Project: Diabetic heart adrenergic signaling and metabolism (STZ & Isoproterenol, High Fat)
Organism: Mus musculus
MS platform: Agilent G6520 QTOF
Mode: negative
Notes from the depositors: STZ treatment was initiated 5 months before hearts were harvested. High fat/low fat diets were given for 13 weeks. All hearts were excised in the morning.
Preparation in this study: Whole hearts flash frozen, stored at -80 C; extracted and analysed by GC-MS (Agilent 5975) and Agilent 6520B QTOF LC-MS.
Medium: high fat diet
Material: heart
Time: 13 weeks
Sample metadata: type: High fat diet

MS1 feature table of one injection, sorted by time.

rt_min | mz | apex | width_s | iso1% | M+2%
10.67 | 170.952 | 1.1e3 | 19 | - | -
10.68 | 214.035 | 2.7e3 | 17 | - | -
10.68 | 335.017 | 1.5e3 | 8 | - | -
10.68 | 144.958 | 1.3e3 | 21 | - | -
10.68 | 172.949 | 9.5e2 | 10 | - | -
10.68 | 260.829 | 8.4e2 | 7 | - | -
10.70 | 87.002 | 4.5e3 | 21 | - | -
10.70 | 848.567 | 1.7e3 | 20 | - | -
10.70 | 216.995 | 1.7e3 | 4 | - | -
10.70 | 396.057 | 1.1e3 | 12 | - | -
10.72 | 129.008 | 4.6e3 | 26 | - | -
10.72 | 313.035 | 2.3e3 | 12 | - | -
10.72 | 130.042 | 2.0e3 | 9 | - | -
10.72 | 172.010 | 1.6e3 | 21 | - | -
10.72 | 280.963 | 1.2e3 | 16 | - | -
10.72 | 160.033 | 1.2e3 | 6 | - | -
10.73 | 397.054 | 2.7e3 | 13 | - | -
10.73 | 898.582 | 2.2e3 | 16 | 53 | -
10.73 | 306.991 | 1.2e3 | 16 | - | -
10.73 | 441.057 | 9.1e2 | 10 | - | -
10.73 | 224.008 | 8.4e2 | 14 | - | -
10.75 | 116.016 | 4.1e3 | 21 | - | -
10.75 | 135.034 | 1.3e3 | 12 | - | -
10.75 | 384.098 | 1.2e3 | 18 | - | -
10.75 | 849.569 | 1.1e3 | 18 | 43 | -
10.78 | 190.039 | 1.5e3 | 19 | - | -
10.80 | 383.096 | 4.8e3 | 19 | - | -
10.80 | 288.970 | 9.1e2 | 19 | - | -
10.82 | 134.037 | 1.4e3 | 19 | - | -
10.83 | 288.050 | 1.1e3 | 8 | - | -
10.85 | 217.039 | 5.1e3 | 8 | - | -
10.85 | 279.053 | 3.0e3 | 8 | 16 | -
10.85 | 286.046 | 2.4e3 | 6 | - | -
10.85 | 137.026 | 1.6e3 | 8 | - | -
10.85 | 216.043 | 1.3e3 | 6 | - | -
10.85 | 405.075 | 1.0e3 | 20 | - | -
10.87 | 174.007 | 2.1e3 | 6 | - | -
10.88 | 150.012 | 4.3e3 | 7 | - | -
10.88 | 174.005 | 2.8e3 | 10 | - | -
10.88 | 258.064 | 2.2e3 | 8 | - | -
10.88 | 302.045 | 1.1e3 | 10 | - | -
10.90 | 160.051 | 2.4e3 | 8 | - | -
10.90 | 790.500 | 2.3e3 | 240 | - | -
10.90 | 204.958 | 1.1e3 | 7 | - | -
10.90 | 257.067 | 1.0e3 | 6 | - | -
10.90 | 878.556 | 9.5e2 | 12 | 75 | -
10.92 | 420.078 | 1.8e3 | 13 | - | -
10.92 | 180.995 | 9.3e2 | 9 | - | -
10.93 | 256.222 | 1.4e3 | 154 | - | -
10.93 | 421.206 | 1.1e3 | 54 | - | -
10.93 | 405.134 | 1.0e3 | 9 | - | -
10.95 | 315.108 | 3.2e3 | 12 | - | -
10.95 | 116.063 | 3.0e3 | 192 | - | -
10.95 | 200.049 | 1.9e3 | 12 | - | -
10.95 | 262.053 | 1.7e3 | 11 | - | -
10.95 | 419.076 | 1.6e3 | 8 | - | -
10.95 | 238.870 | 1.6e3 | 12 | - | -
10.95 | 162.950 | 1.3e3 | 28 | - | -
10.95 | 459.178 | 1.0e3 | 7 | - | -
10.95 | 300.023 | 9.3e2 | 11 | - | -
10.95 | 784.459 | 9.2e2 | 56 | - | -
10.97 | 244.086 | 4.4e3 | 11 | - | -
10.97 | 548.153 | 3.2e3 | 9 | - | -
10.97 | 225.078 | 2.0e3 | 11 | - | -
10.97 | 176.972 | 1.6e3 | 42 | - | -
10.97 | 558.338 | 1.4e3 | 12 | - | -
10.97 | 373.107 | 1.2e3 | 5 | - | -
10.97 | 679.247 | 1.0e3 | 10 | 45 | -
10.97 | 632.225 | 9.6e2 | 11 | 48 | -
10.97 | 198.948 | 8.3e2 | 17 | - | -
10.98 | 444.184 | 4.0e3 | 9 | - | -
10.98 | 300.091 | 3.2e3 | 11 | - | -
10.98 | 298.028 | 2.8e3 | 9 | - | -
10.98 | 304.051 | 1.8e3 | 11 | - | -
10.98 | 451.155 | 1.6e3 | 10 | - | -
10.98 | 103.032 | 1.5e3 | 10 | - | -
10.98 | 243.088 | 1.1e3 | 12 | - | -
10.98 | 335.996 | 1.1e3 | 6 | - | -
10.98 | 164.967 | 1.0e3 | 30 | - | -
11.00 | 321.065 | 4.6e3 | 13 | - | -
11.00 | 239.101 | 4.3e3 | 18 | - | -
11.00 | 172.067 | 1.1e3 | 10 | - | -
11.00 | 320.012 | 9.8e2 | 11 | - | -
11.02 | 400.035 | 1.3e3 | 12 | - | -
11.02 | 167.032 | 1.0e3 | 12 | - | -
11.02 | 297.057 | 9.1e2 | 21 | - | -
11.02 | 355.985 | 8.6e2 | 5 | - | -
11.03 | 116.957 | 2.3e3 | 184 | - | -
11.03 | 726.516 | 8.3e2 | 38 | - | -
11.07 | 217.105 | 2.0e3 | 11 | - | -
11.08 | 405.141 | 9.9e2 | 11 | - | -
11.10 | 180.997 | 9.2e2 | 13 | - | -
11.11 | 197.795 | 1.3e3 | 51 | - | -
11.13 | 189.997 | 1.4e3 | 8 | - | -
11.15 | 207.963 | 2.0e3 | 12 | - | -
11.15 | 187.980 | 1.6e3 | 9 | - | -
11.15 | 452.073 | 1.5e3 | 38 | - | -
11.16 | 185.982 | 3.6e3 | 10 | - | -
11.18 | 255.968 | 9.4e2 | 9 | - | -
11.20 | 152.985 | 1.2e3 | 9 | - | -
